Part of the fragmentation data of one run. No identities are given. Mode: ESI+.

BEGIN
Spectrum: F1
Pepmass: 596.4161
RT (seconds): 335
mass/charge Relative
596.4162 100.0
578.4066 12.9
593.2857 11.9
184.0535 9.8
579.4123 7.5
594.3097 6.9
594.4081 4.9
593.6821 4.8
294.0815 4.7
287.1097 3.9
END

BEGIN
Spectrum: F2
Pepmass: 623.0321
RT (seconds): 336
mass/charge Relative
623.0315 100.0
540.0043 92.0
558.0150 36.8
477.9860 35.3
475.9898 28.0
393.9642 27.5
455.9830 21.8
413.9702 15.7
541.0049 13.1
415.9673 12.3
331.9435 11.8
351.9518 8.8
289.9314 7.2
269.9243 5.7
395.9599 5.4
290.9156 5.3
457.9808 5.0
353.9485 4.7
329.9506 4.6
287.9386 4.1
END

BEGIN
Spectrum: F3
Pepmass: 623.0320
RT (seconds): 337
mass/charge Relative
623.0319 100.0
540.0040 87.5
477.9855 34.3
558.0162 29.7
393.9642 20.2
475.9909 19.0
455.9834 14.4
415.9673 12.7
413.9706 11.9
541.0072 10.2
331.9448 9.5
351.9509 7.6
289.9314 6.8
457.9777 4.8
269.9247 4.8
291.9264 4.7
353.9486 4.3
329.9487 4.3
333.9406 4.2
373.9577 4.2
287.9344 3.6
349.9547 3.5
END

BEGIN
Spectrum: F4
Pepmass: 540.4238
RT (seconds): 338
mass/charge Relative
340.3118 100.0
283.2510 42.4
540.4263 25.4
341.3152 20.6
123.0908 19.2
366.3304 9.4
102.0639 9.2
284.2536 8.4
END

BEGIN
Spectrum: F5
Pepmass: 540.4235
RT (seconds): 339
mass/charge Relative
340.3123 100.0
283.2507 38.9
341.3167 23.3
540.4229 21.5
123.0913 14.6
102.0638 8.4
481.2859 8.3
284.2535 8.0
366.3314 6.6
95.0549 5.5
538.3572 5.0
300.2789 4.1
END

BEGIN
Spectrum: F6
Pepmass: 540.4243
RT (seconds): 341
mass/charge Relative
340.3107 100.0
283.2512 43.9
341.3135 32.5
540.4209 25.0
481.3606 15.9
123.0911 14.2
497.2753 11.5
537.3492 10.6
499.3331 9.4
102.0632 9.2
439.2790 8.9
366.3264 7.9
482.3682 6.3
284.2549 5.8
95.0560 4.2
END

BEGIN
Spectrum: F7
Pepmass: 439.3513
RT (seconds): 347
mass/charge Relative
189.1466 100.0
203.1616 96.5
133.0778 91.2
121.0752 85.3
95.0569 72.7
119.0587 65.3
437.1869 64.0
107.0597 61.7
109.0743 61.7
201.1444 58.9
175.1269 57.4
191.1600 50.9
123.0909 44.3
145.0771 42.1
159.0947 42.0
437.3330 38.3
147.0930 37.5
213.1475 32.8
439.3524 31.5
204.1649 31.3
163.1260 29.2
173.1136 29.2
93.0410 28.2
215.1593 27.4
149.1084 27.2
173.0749 26.0
207.1564 25.0
199.1298 24.7
END

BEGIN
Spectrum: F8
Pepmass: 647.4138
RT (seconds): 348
mass/charge Relative
647.4124 100.0
184.0546 29.4
585.4104 17.0
645.4331 11.2
645.3903 10.2
187.0901 5.6
189.1433 5.4
511.4004 5.2
629.4108 4.4
505.3876 4.3
END

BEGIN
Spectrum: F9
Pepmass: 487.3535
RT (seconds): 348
mass/charge Relative
487.3547 100.0
485.1133 27.1
469.3263 20.9
470.3323 7.5
423.3274 7.3
121.0763 5.5
485.3212 5.3
187.1310 3.9
229.1793 3.5
452.2821 3.5
485.3614 3.4
484.3692 3.1
203.1608 3.1
424.3215 3.1
484.4128 2.8
147.0923 2.8
109.0733 2.7
135.0945 2.6
242.1136 2.6
END

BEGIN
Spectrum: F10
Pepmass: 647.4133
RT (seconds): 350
mass/charge Relative
647.4146 100.0
585.4111 19.0
184.0520 8.1
645.4183 7.0
203.0346 5.5
644.4462 5.4
586.4249 4.5
221.1001 4.4
629.4216 3.9
247.1154 3.6
251.1128 3.1
END

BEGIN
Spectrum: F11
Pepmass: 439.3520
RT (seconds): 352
mass/charge Relative
203.1618 100.0
191.1606 49.9
189.1449 44.8
135.0929 23.5
205.1770 20.6
147.0933 18.1
133.0763 17.2
149.1098 16.9
119.0595 16.9
201.1465 15.6
161.1111 15.5
121.0752 15.1
204.1658 14.7
439.3517 14.6
109.0748 13.8
163.1265 13.0
95.0561 12.7
249.1705 11.3
123.0911 11.1
175.1273 10.7
192.1645 9.4
107.0572 9.4
215.1620 9.3
177.1433 9.1
137.1082 8.1
217.1766 8.0
187.1292 7.9
159.0941 7.5
END

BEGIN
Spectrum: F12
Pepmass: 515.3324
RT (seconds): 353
mass/charge Relative
515.3315 100.0
191.1615 8.2
203.1622 7.4
513.3266 5.4
483.3476 5.2
135.0907 5.0
256.2474 5.0
133.0768 4.5
513.3931 4.1
479.3471 4.0
257.2552 3.7
119.0586 3.5
175.1322 2.9
283.2491 2.9
147.0965 2.8
121.0751 2.8
372.2549 2.8
187.1314 2.8
284.2588 2.7
513.5068 2.7
481.3615 2.6
215.1619 2.6
330.2114 2.6
149.1088 2.5
243.1637 2.5
500.3351 2.4
163.1242 2.3
471.3436 2.3
END

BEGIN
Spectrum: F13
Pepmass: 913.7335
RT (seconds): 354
mass/charge Relative
439.3521 100.0
191.1608 90.1
411.3563 83.4
203.1608 42.8
249.1707 38.9
440.3551 37.9
412.3589 31.1
393.3434 16.0
163.1267 15.0
205.1769 13.8
192.1644 13.7
189.1444 11.7
457.3620 8.4
250.1747 7.3
441.3590 7.0
204.1660 6.8
231.1950 6.7
221.1743 6.6
207.1559 6.2
235.1543 6.1
177.1442 6.0
217.1775 5.8
247.1554 5.6
175.1273 5.4
394.3469 4.9
121.0750 4.9
413.3612 4.6
135.0923 4.4
END

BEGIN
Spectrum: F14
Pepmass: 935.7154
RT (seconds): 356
mass/charge Relative
479.3463 100.0
480.3500 30.9
481.3592 10.6
497.3571 5.8
481.2899 4.1
END

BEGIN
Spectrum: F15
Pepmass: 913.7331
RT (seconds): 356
mass/charge Relative
439.3512 100.0
411.3556 76.5
191.1609 73.2
249.1708 35.7
440.3545 33.2
203.1621 32.5
412.3597 28.7
393.3450 11.9
192.1645 10.6
217.1785 9.0
457.3649 8.6
205.1786 7.6
189.1455 7.0
247.1552 6.3
235.1552 5.8
204.1655 5.6
231.1940 5.5
441.3562 5.3
163.1267 4.7
394.3507 4.5
175.1264 4.1
221.1723 4.0
250.1726 4.0
177.1436 4.0
END

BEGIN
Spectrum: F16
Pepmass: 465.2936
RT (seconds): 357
mass/charge Relative
465.2960 100.0
463.3199 10.1
119.0577 8.1
463.2795 6.9
225.0187 6.9
225.0437 6.6
299.0450 6.5
149.1128 5.8
147.0926 5.4
184.0535 4.7
450.2971 4.7
105.0429 4.6
END

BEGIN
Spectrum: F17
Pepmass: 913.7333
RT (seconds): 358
mass/charge Relative
191.1606 100.0
439.3531 97.4
411.3562 87.1
203.1616 38.5
249.1682 31.2
440.3535 30.2
205.1764 28.3
412.3612 27.4
217.1778 13.2
481.2908 12.3
441.3629 10.8
911.5736 9.7
275.1874 9.6
163.1287 9.4
465.2905 9.1
466.2934 8.9
393.3546 8.6
235.1527 7.8
247.1538 7.3
458.3624 7.1
189.1432 6.9
204.1661 6.6
437.1881 6.6
97.0721 6.6
423.3521 6.4
457.3174 6.2
457.3604 6.1
164.1293 6.0
END

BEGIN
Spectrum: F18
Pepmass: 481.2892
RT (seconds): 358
mass/charge Relative
481.2889 100.0
355.2162 43.2
479.3452 20.5
168.0439 11.9
356.2188 8.4
140.0474 3.3
189.1477 3.0
165.0697 2.9
479.2219 2.8
191.1569 2.4
207.0784 2.4
95.0571 2.3
135.0918 2.3
159.0926 2.2
415.3482 2.2
199.1284 2.0
167.0474 2.0
373.2280 2.0
109.0729 1.9
179.0875 1.9
123.0922 1.9
431.3421 1.8
121.0750 1.7
END

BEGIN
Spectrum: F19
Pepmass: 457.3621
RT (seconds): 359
mass/charge Relative
163.1269 100.0
165.0709 82.7
149.1100 82.5
189.1447 72.1
95.0566 69.7
439.3495 69.4
135.0935 67.2
121.0765 65.5
203.1591 60.5
455.3491 60.0
109.0738 55.9
421.3427 54.5
147.0936 51.3
175.1276 50.4
191.1613 47.8
107.0569 46.7
411.3534 45.6
133.0780 42.9
409.3403 40.3
231.1956 33.7
161.1091 32.0
315.2196 30.8
81.0387 29.6
123.0908 28.6
149.0736 28.5
163.0909 27.3
213.1482 26.5
192.1616 26.3
END

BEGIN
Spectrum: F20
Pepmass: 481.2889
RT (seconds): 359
mass/charge Relative
481.2882 100.0
355.2159 47.8
168.0454 38.0
479.3426 34.0
140.0468 20.9
356.2198 6.8
109.0733 5.3
107.0573 5.2
95.0574 4.9
415.3544 4.6
173.1108 4.4
167.0485 4.4
207.1189 3.8
155.0627 3.8
461.2985 3.8
147.0944 3.7
137.1091 3.6
161.1141 3.6
END

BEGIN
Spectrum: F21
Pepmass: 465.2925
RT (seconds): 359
mass/charge Relative
465.2931 100.0
368.3464 66.9
311.2845 28.9
328.3100 10.3
369.3441 9.6
102.0639 8.2
463.3095 6.4
135.0937 5.9
463.2820 5.9
135.0562 5.6
463.3481 5.4
107.0576 5.3
169.0722 4.2
225.0280 4.2
END

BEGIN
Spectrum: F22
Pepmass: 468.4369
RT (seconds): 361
mass/charge Relative
368.3435 100.0
311.2839 63.1
468.4373 52.9
369.3477 25.9
328.3114 22.4
312.2867 15.6
102.0630 9.9
85.0355 5.7
466.3294 5.3
123.0916 4.8
159.0956 4.8
133.0757 4.0
END

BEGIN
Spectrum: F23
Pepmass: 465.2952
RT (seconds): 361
mass/charge Relative
368.3445 100.0
311.2844 81.0
369.3487 22.6
102.0639 18.1
328.3111 17.2
312.2882 8.3
135.0926 6.3
95.0568 5.3
109.0738 5.2
END

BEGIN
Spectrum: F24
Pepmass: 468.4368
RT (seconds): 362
mass/charge Relative
368.3440 100.0
311.2845 58.7
468.4378 44.1
369.3473 24.6
328.3105 18.3
102.0638 12.9
312.2874 12.1
123.0914 4.5
370.3523 4.3
END

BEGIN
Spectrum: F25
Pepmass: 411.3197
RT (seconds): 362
mass/charge Relative
213.1474 100.0
159.0957 75.0
131.0606 72.6
145.0766 67.2
199.1318 62.4
157.0777 61.1
133.0759 59.0
185.1108 58.4
393.3078 56.3
171.0982 53.6
119.0579 52.7
197.1118 50.0
69.0372 46.1
143.0626 45.8
211.1307 44.3
93.0397 44.0
161.1111 43.1
209.1136 43.1
375.2980 43.1
147.0926 42.2
411.3174 41.9
376.3019 40.7
135.0919 40.1
155.0627 38.9
240.1717 37.0
267.1631 37.0
187.1276 36.5
223.1312 35.5
END

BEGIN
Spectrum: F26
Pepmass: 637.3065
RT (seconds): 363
mass/charge Relative
581.2415 100.0
525.1777 42.4
393.0796 42.2
337.0155 38.9
582.2451 35.2
637.3033 29.5
526.1815 11.7
469.1137 9.9
147.0943 9.2
394.0823 6.6
239.0320 5.3
583.2468 4.7
338.0171 4.7
END

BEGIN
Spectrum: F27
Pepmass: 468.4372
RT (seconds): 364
mass/charge Relative
368.3449 100.0
311.2848 57.5
468.4371 45.7
369.3473 26.5
312.2852 15.8
427.3549 13.8
102.0624 11.4
328.3102 7.6
123.0906 6.5
109.0746 5.5
191.1611 5.4
329.3127 4.1
184.1497 4.0
END

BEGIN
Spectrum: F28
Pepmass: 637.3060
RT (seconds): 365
mass/charge Relative
581.2420 100.0
525.1776 42.1
337.0146 37.6
393.0792 37.1
582.2451 33.5
637.3049 26.7
526.1815 11.8
469.1127 9.0
147.0938 8.8
394.0819 8.1
583.2477 6.5
239.0320 6.3
338.0167 5.4
END

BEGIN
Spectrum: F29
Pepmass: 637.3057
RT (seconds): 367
mass/charge Relative
581.2420 100.0
393.0796 39.9
525.1773 39.0
337.0144 36.2
582.2447 32.8
637.3054 24.3
526.1790 12.1
469.1144 10.2
147.0943 8.3
394.0815 7.0
583.2487 5.7
338.0186 4.3
239.0327 4.1
END

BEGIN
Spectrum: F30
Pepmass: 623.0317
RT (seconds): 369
mass/charge Relative
623.0312 100.0
540.0040 92.8
477.9858 31.8
558.0148 29.0
393.9637 19.9
475.9900 19.7
455.9835 16.7
413.9720 14.3
415.9682 13.9
541.0071 11.9
331.9447 9.8
351.9498 8.1
289.9323 7.0
478.9867 4.9
287.9346 4.7
457.9800 4.7
291.9271 4.6
621.3125 4.6
269.9227 4.2
352.9331 4.1
395.9588 4.0
290.9164 3.9
END

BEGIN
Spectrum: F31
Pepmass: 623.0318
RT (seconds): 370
mass/charge Relative
623.0321 100.0
540.0048 88.7
477.9855 34.2
558.0158 28.2
393.9632 17.2
475.9909 16.4
455.9826 15.1
413.9697 11.9
541.0057 10.0
415.9655 9.8
331.9441 9.4
351.9532 7.7
457.9792 5.8
289.9334 5.7
269.9247 4.7
478.9844 3.6
END

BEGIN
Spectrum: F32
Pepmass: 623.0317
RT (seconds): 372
mass/charge Relative
623.0314 100.0
540.0042 91.3
477.9857 37.3
558.0154 27.7
475.9900 20.1
393.9645 19.9
455.9841 17.7
413.9683 14.9
415.9666 12.8
331.9439 9.2
541.0055 8.9
351.9522 7.5
289.9317 7.4
457.9795 5.9
333.9402 5.2
353.9486 4.3
291.9270 4.2
287.9357 3.9
395.9588 3.9
329.9486 3.9
559.0200 3.9
269.9247 3.9
478.9862 3.8
END

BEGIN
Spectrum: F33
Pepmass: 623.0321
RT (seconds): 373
mass/charge Relative
623.0332 100.0
540.0044 99.1
477.9854 38.5
558.0164 31.6
393.9637 24.1
475.9903 22.0
455.9818 20.2
415.9668 13.7
413.9725 13.1
331.9448 12.7
541.0056 10.4
351.9519 8.8
289.9310 8.4
457.9763 5.3
353.9455 5.2
287.9366 4.9
291.9276 4.8
269.9243 4.7
290.9153 4.6
311.9370 4.6
329.9489 4.5
478.9854 4.4
559.0189 4.0
END

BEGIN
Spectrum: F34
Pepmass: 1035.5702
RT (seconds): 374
mass/charge Relative
1035.5707 100.0
1002.5738 71.4
1003.5735 41.7
970.5820 37.0
969.5792 34.2
561.2655 24.7
260.1581 20.3
259.1554 19.4
694.3648 17.4
936.5802 17.4
489.2061 17.0
1004.5787 13.0
937.5844 12.7
693.3652 11.1
637.2983 10.8
971.5817 10.5
528.2670 10.4
255.0729 10.2
545.2679 9.9
732.4286 9.7
750.4337 8.9
766.4252 8.6
733.4246 8.1
709.3645 7.0
676.3606 6.4
765.4282 5.8
677.3689 5.6
341.1125 5.5
END

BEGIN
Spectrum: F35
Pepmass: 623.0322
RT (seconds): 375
mass/charge Relative
623.0314 100.0
540.0037 92.5
477.9853 35.9
558.0146 29.2
475.9900 22.5
393.9633 20.6
455.9834 18.2
413.9707 13.6
415.9663 13.5
331.9435 10.7
541.0065 10.5
351.9514 8.2
289.9325 6.8
269.9232 5.5
457.9797 4.7
329.9485 4.4
290.9143 4.4
353.9478 4.3
291.9275 4.0
END

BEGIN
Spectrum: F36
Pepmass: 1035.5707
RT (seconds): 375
mass/charge Relative
1035.5706 100.0
1002.5717 59.4
1003.5717 41.8
969.5748 36.0
259.1551 26.9
970.5790 26.3
489.2054 18.5
561.2701 16.6
694.3701 16.5
1004.5754 13.0
528.2656 11.7
732.4184 11.3
260.1587 10.9
937.5842 10.2
637.3007 9.8
255.0739 9.7
562.2670 9.5
938.5925 9.3
693.3583 9.1
766.4310 9.1
695.3714 9.0
936.5775 8.6
709.3613 8.5
341.1109 8.1
733.4272 8.0
676.3579 7.8
529.2637 7.4
749.4286 7.2
END

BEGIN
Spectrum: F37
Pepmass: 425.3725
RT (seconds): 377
mass/charge Relative
133.0768 100.0
161.1102 68.3
135.0919 62.0
121.0749 59.7
95.0558 54.9
109.0738 52.0
147.0939 51.5
217.1797 48.3
137.1080 47.9
149.1106 45.9
119.0590 45.3
191.1614 44.8
203.1618 44.0
189.1444 39.9
123.0910 37.6
107.0574 35.4
163.1263 34.6
175.1270 31.2
159.0948 29.0
201.1445 25.3
105.0419 23.9
177.1436 23.5
187.1290 23.0
407.3598 21.8
425.3748 21.8
81.0385 21.4
173.1104 20.2
215.1623 17.9
END

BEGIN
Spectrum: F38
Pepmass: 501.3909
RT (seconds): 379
mass/charge Relative
423.3568 100.0
203.1618 75.0
201.1452 40.5
251.1851 35.9
177.1432 31.0
424.3621 29.4
149.1097 23.7
283.2307 21.5
441.3660 20.6
135.0914 19.4
215.1627 19.3
189.1458 18.8
191.1607 18.7
123.0900 17.5
187.1297 16.4
119.0596 14.6
499.3389 14.6
227.1124 14.6
204.1668 14.4
95.0581 13.9
442.3686 13.7
233.1729 13.5
121.0750 13.3
425.3642 12.9
133.0751 12.8
107.0578 12.1
252.1866 11.8
195.1557 11.3
END

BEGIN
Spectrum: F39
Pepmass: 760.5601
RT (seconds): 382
mass/charge Relative
138.0677 100.0
272.2440 99.5
290.2372 62.8
184.0554 59.7
429.3650 52.7
411.3574 45.2
580.4921 42.2
603.5290 39.8
257.2117 39.4
273.2090 38.1
308.2471 37.2
274.2396 34.9
275.2267 31.9
528.4753 31.3
274.2137 31.2
126.0674 27.4
546.4821 26.4
291.2202 25.6
292.2509 24.2
436.3327 23.8
278.2371 23.2
273.2499 22.3
133.0749 21.9
757.5039 21.9
581.4935 21.5
135.0938 21.4
410.3209 20.5
245.2142 20.2
END

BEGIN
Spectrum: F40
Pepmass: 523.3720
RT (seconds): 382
mass/charge Relative
523.3701 100.0
521.3599 33.6
520.4349 13.6
228.1325 8.6
463.3466 8.2
170.0635 7.3
521.4446 7.0
208.0421 6.7
520.3618 6.7
133.0786 5.6
208.1891 5.6
227.1271 5.2
230.1440 5.1
247.1516 4.6
124.0557 4.5
464.3506 4.3
END

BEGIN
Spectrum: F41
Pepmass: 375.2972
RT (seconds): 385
mass/charge Relative
375.2982 100.0
250.1573 70.8
249.1490 58.2
235.1319 51.9
251.1638 46.9
157.0787 42.1
209.1144 31.7
223.1320 31.0
195.0987 22.0
211.1301 18.8
208.1058 18.0
234.1249 17.3
207.1007 15.3
221.1152 14.8
197.1132 14.8
222.1218 13.6
193.0821 12.5
236.1389 12.4
210.1217 9.6
252.1662 9.3
69.0369 9.1
158.0828 8.1
171.0953 7.9
263.1668 7.7
183.0966 7.6
169.0794 7.4
155.0636 7.3
182.0856 6.4
END

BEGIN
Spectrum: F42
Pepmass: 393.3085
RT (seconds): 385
mass/charge Relative
249.1494 100.0
250.1564 80.5
375.2963 78.4
235.1320 61.1
157.0791 56.4
251.1645 51.1
209.1147 42.1
223.1319 39.0
195.0981 37.3
208.1070 24.6
197.1139 24.1
211.1315 23.0
221.1163 18.4
376.3006 18.2
236.1381 18.2
207.0986 17.2
234.1244 16.0
222.1218 13.5
69.0364 13.2
175.0915 12.5
169.0817 12.4
196.1051 12.0
183.0968 12.0
109.0736 10.4
267.1613 10.4
194.0888 10.0
210.1210 10.0
185.1130 9.4
END

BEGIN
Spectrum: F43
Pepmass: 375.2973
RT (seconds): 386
mass/charge Relative
375.2955 100.0
249.1494 69.3
250.1563 59.5
235.1329 54.5
209.1150 48.8
157.0789 46.0
251.1640 41.2
223.1320 31.6
195.0969 29.9
236.1388 20.3
222.1238 18.6
221.1182 17.1
211.1296 16.7
234.1253 15.5
208.1088 13.5
207.0988 12.7
252.1703 11.3
210.1206 10.3
196.1022 9.8
179.0649 9.4
169.0817 8.6
182.0927 8.3
155.0630 8.0
197.1144 8.0
219.1009 7.9
183.0963 7.8
159.0933 7.6
194.0877 7.5
END

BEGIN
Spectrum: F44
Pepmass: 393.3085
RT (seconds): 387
mass/charge Relative
249.1490 100.0
250.1562 85.4
375.2978 85.0
235.1317 52.4
157.0790 49.1
251.1636 49.1
209.1153 42.0
195.0988 38.4
223.1320 37.1
234.1246 24.6
197.1133 22.5
207.0994 21.4
211.1319 18.8
221.1161 17.5
376.2990 16.8
175.0916 16.1
236.1364 13.1
69.0367 13.0
196.1036 11.9
183.0987 11.9
169.0818 11.5
252.1669 11.5
210.1210 11.4
222.1224 11.3
208.1033 10.7
155.0636 10.5
158.0827 9.9
224.1344 9.7
END

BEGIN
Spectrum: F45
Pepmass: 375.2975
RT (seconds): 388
mass/charge Relative
375.2971 100.0
250.1556 68.3
249.1491 58.5
235.1325 53.1
223.1310 42.1
157.0784 38.5
251.1626 38.2
209.1133 36.4
234.1260 19.8
195.0993 18.8
208.1055 18.4
222.1232 18.4
207.0975 15.9
221.1162 15.8
197.1119 15.1
211.1297 14.8
194.0894 12.0
236.1402 11.5
181.0826 10.9
183.0965 10.6
159.0935 9.9
196.1028 9.1
193.0831 7.8
224.1357 7.6
291.1981 7.5
247.1322 6.5
252.1682 6.1
83.0547 6.0
END

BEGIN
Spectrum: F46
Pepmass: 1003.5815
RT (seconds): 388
mass/charge Relative
1003.5795 100.0
970.5826 74.6
971.5907 47.3
937.5823 30.7
694.3680 22.0
938.5862 21.7
259.1566 21.3
968.5756 15.4
443.2339 14.8
529.2731 14.5
260.1586 10.9
939.5930 10.8
733.4252 10.3
972.5922 10.3
734.4382 10.2
693.3634 9.0
1001.5629 8.8
489.2451 8.0
515.2574 7.8
695.3727 7.4
709.3783 6.6
969.5687 6.6
530.2796 6.3
677.3679 6.1
952.5708 5.9
513.2370 5.7
637.3354 5.6
399.2096 5.5
END

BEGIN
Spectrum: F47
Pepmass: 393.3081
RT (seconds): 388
mass/charge Relative
249.1494 100.0
250.1557 94.0
375.2977 75.5
251.1645 62.8
235.1328 61.3
157.0790 58.6
209.1148 44.1
195.0981 44.0
223.1321 42.1
234.1236 28.7
211.1308 24.2
376.3005 22.9
69.0362 22.5
197.1129 20.9
208.1075 20.3
207.0995 20.1
221.1167 19.5
175.0915 17.1
267.1588 16.0
222.1241 15.1
236.1375 14.6
158.0819 14.2
210.1213 13.5
169.0795 12.7
252.1702 12.4
233.1148 12.3
183.0977 11.4
193.0823 10.5
END

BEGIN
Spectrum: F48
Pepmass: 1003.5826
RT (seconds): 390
mass/charge Relative
1003.5812 100.0
970.5855 65.7
971.5889 43.2
938.5901 33.1
937.5861 28.9
259.1550 18.5
1001.5792 17.3
969.5751 15.4
515.2590 13.0
529.2775 12.8
935.5652 12.8
939.5936 12.3
972.5825 12.1
443.2382 11.9
694.3737 11.2
968.5709 9.9
693.3591 9.7
733.4279 8.3
695.3806 8.2
936.5914 8.2
513.2453 7.8
1000.6873 7.6
677.3629 7.2
301.1695 7.1
734.4348 7.0
500.3246 6.4
195.0430 6.0
732.4253 6.0
END

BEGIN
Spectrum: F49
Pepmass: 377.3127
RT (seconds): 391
mass/charge Relative
157.0792 100.0
377.3124 58.3
159.0945 57.7
142.0538 10.7
158.0836 10.3
171.0959 9.3
107.0583 9.3
253.1785 8.3
149.1087 7.9
145.0770 6.7
160.0980 6.6
251.1644 5.5
209.1159 4.4
155.0627 4.1
END

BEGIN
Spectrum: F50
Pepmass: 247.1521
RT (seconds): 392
mass/charge Relative
124.0612 100.0
148.0632 26.7
165.0924 18.7
125.0645 14.0
107.0321 9.7
189.0921 4.2
END

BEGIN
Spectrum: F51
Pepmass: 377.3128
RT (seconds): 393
mass/charge Relative
157.0793 100.0
377.3111 67.6
159.0948 62.9
158.0823 12.5
142.0537 10.6
171.0957 10.6
107.0578 10.2
149.1106 7.9
251.1634 7.8
252.1719 7.3
197.1144 7.3
209.1157 7.1
121.0762 7.1
160.0984 6.9
93.0405 6.5
211.1313 6.2
253.1827 6.1
183.0972 5.6
195.0980 5.0
69.0372 4.9
375.2968 4.7
237.1461 4.6
249.1510 4.2
81.0386 4.0
223.1314 4.0
END

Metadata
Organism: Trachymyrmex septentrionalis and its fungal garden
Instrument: impact HD
Material: fungus garden
Latitude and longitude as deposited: 39.75 N, 74.58 W
Chamber: top
Extract: dichloromethane:methanol 2:1
Title: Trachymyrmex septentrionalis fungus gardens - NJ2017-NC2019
